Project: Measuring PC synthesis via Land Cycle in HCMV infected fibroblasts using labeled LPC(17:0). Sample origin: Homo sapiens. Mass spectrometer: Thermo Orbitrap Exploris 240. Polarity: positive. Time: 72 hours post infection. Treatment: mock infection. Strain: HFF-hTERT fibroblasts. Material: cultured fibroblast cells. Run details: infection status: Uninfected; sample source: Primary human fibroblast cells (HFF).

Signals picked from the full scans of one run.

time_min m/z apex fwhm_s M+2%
6.36 793.6113 9.4e4 17 -
6.36 580.5346 5.9e4 4 -
6.36 888.5597 5.5e4 9 -
6.36 1229.7737 5.0e4 3 -
6.37 494.5660 3.7e5 5 -
6.37 881.5149 1.5e5 6 -
6.37 582.2074 8.8e4 4 -
6.37 237.0794 4.7e4 4 -
6.37 723.6521 3.9e4 9 -
6.38 697.5254 2.4e5 6 11
6.38 536.2198 1.6e5 4 -
6.38 714.5072 1.2e5 11 -
6.38 800.5801 1.1e5 17 -
6.38 537.2200 9.1e4 3 -
6.38 508.3691 8.2e4 14 -
6.38 522.4879 4.7e4 12 -
6.38 342.2719 4.5e4 14 -
6.38 761.5886 4.2e4 16 -
6.39 749.5309 7.5e4 8 -
6.39 1090.6672 7.4e4 4 -
6.39 252.2686 5.7e4 5 -
6.39 1114.6485 5.3e4 4 -
6.39 1072.6572 3.9e4 3 -
6.40 771.5148 1.7e5 8 -
6.40 588.5088 7.8e4 6 -
6.40 395.3497 7.4e4 4 -
6.40 765.5133 5.6e4 7 -
6.40 1263.7564 5.4e4 4 -
6.40 1241.7727 5.3e4 4 -
6.40 1041.7041 4.3e4 4 -
6.41 766.5591 1.2e5 5 -
6.41 816.5753 1.1e5 9 -
6.41 793.4969 7.6e4 3 -
6.41 1183.7663 6.9e4 4 -
6.41 708.5417 6.8e4 17 -
6.41 926.5760 5.3e4 7 -
6.42 869.5148 1.9e5 4 -
6.42 864.5585 1.8e5 5 -
6.42 823.5328 1.4e5 6 17
6.42 847.5317 1.1e5 5 -
6.42 821.5310 1.0e5 9 -
6.42 891.4975 6.3e4 5 -
6.42 608.4650 5.5e4 9 -
6.43 563.5034 2.7e5 6 -
6.43 840.5587 2.6e5 6 20
6.43 867.4959 7.4e4 4 -
6.43 212.2373 6.0e4 4 -
6.43 425.1742 4.8e4 26 -
6.43 620.5094 4.5e4 3 -
6.43 568.5344 4.4e4 7 -
6.44 845.5141 2.4e5 6 -
6.44 817.5794 6.0e4 11 -
6.44 845.5907 4.0e4 4 -
6.45 340.3574 4.0e5 6 -
6.45 695.5387 2.5e5 12 -
6.45 433.3313 1.7e5 11 -
6.45 804.5746 8.9e4 9 -
6.45 760.5841 7.5e4 21 -
6.45 674.4757 7.4e4 4 -
6.45 809.5312 7.3e4 9 -
6.46 902.5754 4.4e5 6 21
6.46 907.5309 2.6e5 6 23
6.46 625.5191 1.2e5 6 -
6.46 885.5493 1.1e5 6 -
6.46 929.5130 1.1e5 8 -
6.46 685.5449 8.0e4 9 -
6.46 712.4891 5.0e4 11 -
6.46 828.5703 4.9e4 9 -
6.49 700.4890 1.5e5 8 -
6.49 497.3816 6.3e4 62 -
6.49 421.3652 5.9e4 4 -
6.49 756.4792 4.5e4 17 -
6.50 339.2894 3.2e5 9 -
6.50 775.5471 2.6e5 8 -
6.50 723.5389 1.3e5 6 -
6.50 634.4809 1.0e5 8 -
6.50 734.4972 9.2e4 12 -
6.50 534.4516 9.2e4 18 -
6.50 755.5953 7.1e4 6 -
6.50 455.3135 7.1e4 12 -
6.50 397.3676 6.3e4 4 -
6.50 415.3783 5.1e4 3 -
6.50 876.6690 4.7e4 8 -
6.50 955.4852 4.1e4 5 -
6.51 819.5131 1.7e5 8 -
6.51 871.6046 1.3e5 6 -
6.51 437.3602 1.2e5 4 -
6.51 554.5145 9.4e4 4 -
6.51 781.6113 8.6e4 11 -
6.51 769.6110 5.5e4 8 -
6.51 950.6697 5.4e4 5 -
6.51 768.4776 4.7e4 9 -
6.52 589.5191 4.8e5 8 12
6.52 849.5489 3.4e5 8 18
6.52 893.5126 2.1e5 7 -
6.52 696.5416 1.1e5 13 -
6.52 887.4988 9.7e4 4 -
6.52 594.5503 7.9e4 4 -
6.52 961.5008 4.7e4 5 -
6.52 674.5060 4.6e4 18 -
6.52 767.5293 3.9e4 4 -
6.53 1048.6754 3.4e5 4 19
6.53 568.4572 1.2e5 4 -
6.53 367.3764 8.9e4 8 -
6.53 640.5873 8.2e4 7 -
6.53 1243.7897 6.5e4 3 -
6.53 1265.7719 6.3e4 4 -
6.53 1043.7201 6.1e4 3 -
6.53 641.5908 5.5e4 4 -
6.53 777.5528 4.3e4 9 -
6.53 806.5544 4.0e4 6 -
6.53 750.5050 4.0e4 9 -
6.54 801.5530 4.7e5 4 13
6.54 885.6466 2.6e5 4 21
6.54 662.4762 1.6e5 6 -
6.54 738.5047 1.4e5 13 -
6.54 684.4578 6.3e4 6 -
6.55 862.6250 4.0e5 4 21
6.55 884.6081 2.9e5 8 19
6.55 699.5411 2.9e5 7 -
6.55 914.5754 1.4e5 6 -
6.55 508.5815 5.7e4 9 -
6.55 985.5006 5.3e4 6 -
6.56 240.2686 4.5e5 4 -
6.56 613.5192 3.3e5 8 -
6.56 873.5478 3.1e5 8 -
6.56 917.5124 2.4e5 7 -
6.56 895.6063 1.8e5 6 -
6.56 618.5502 6.5e4 6 -
6.56 893.5860 5.9e4 6 -
6.57 536.5036 2.8e5 7 -
6.57 463.3783 1.5e5 4 -
6.57 802.5954 1.3e5 24 -
6.57 924.2705 1.3e5 4 65
6.57 757.5369 1.3e5 10 -
6.57 900.5619 1.1e5 7 -
6.57 445.3675 8.9e4 4 -
6.57 741.5518 5.9e4 6 -
6.57 586.4523 5.6e4 14 -
6.57 723.5608 5.4e4 10 -
6.57 739.5076 5.2e4 14 -
6.57 238.2529 5.0e4 6 -
6.57 807.5126 4.0e4 4 -
6.58 277.1798 6.8e4 17 -
6.58 911.4995 6.0e4 8 -
6.58 795.4952 5.1e4 9 -
6.58 974.6696 4.5e4 7 -
6.58 951.6735 4.4e4 6 -
6.59 1060.6751 3.6e5 4 -
6.59 830.5905 1.1e5 5 -
6.59 780.5743 9.6e4 6 -
6.59 711.5396 9.5e4 5 -
6.59 763.5470 7.2e4 3 -
6.59 521.3666 5.0e4 13 -
6.59 327.2894 4.4e4 16 -
6.59 698.6295 4.4e4 21 -
6.60 719.5695 3.7e5 6 -
6.60 655.6348 1.4e5 9 -
6.60 785.5305 1.1e5 5 -
6.60 576.4961 9.5e4 10 -
6.61 888.5623 3.8e5 4 -
6.61 842.5818 1.0e5 5 -
6.61 823.5466 9.3e4 5 -
6.61 708.5498 8.8e4 11 -
6.61 835.5462 8.2e4 4 -
6.61 767.5952 6.7e4 16 -
6.61 583.5538 6.1e4 4 -
6.61 990.4897 5.1e4 4 -
6.62 905.5126 4.8e5 5 -
6.62 881.5128 2.4e5 6 -
6.62 606.5503 2.0e5 4 -
6.62 818.5902 1.2e5 9 -
6.62 967.4835 9.0e4 5 -
6.62 949.5006 6.2e4 6 -
6.62 736.4907 4.5e4 8 -
6.62 377.1959 4.3e4 5 -
6.63 859.6058 2.3e5 4 -
6.63 962.6690 1.7e5 4 -
6.63 548.5036 1.5e5 4 -
6.63 973.5004 1.1e5 5 -
6.63 899.4980 1.0e5 4 -
6.63 938.6693 8.9e4 4 -
6.63 469.3654 8.6e4 4 -
6.63 738.6238 7.9e4 6 -
6.64 753.5465 3.6e5 20 -
6.64 916.5909 2.3e5 5 -
6.64 749.5155 2.3e5 15 -
6.64 582.5505 1.4e5 5 -
6.64 794.4922 9.2e4 15 -
6.64 479.3196 8.9e4 22 -
6.64 761.5151 8.0e4 16 -
6.64 792.4762 7.6e4 13 -
6.64 943.5278 6.2e4 7 -
6.64 875.5002 6.1e4 6 -
6.64 779.5404 5.8e4 8 -
6.64 921.6246 4.1e4 4 -
6.65 710.4732 1.7e5 6 -
6.65 921.5462 1.3e5 7 36
6.65 771.4969 8.0e4 11 -
6.65 732.4546 7.8e4 7 -
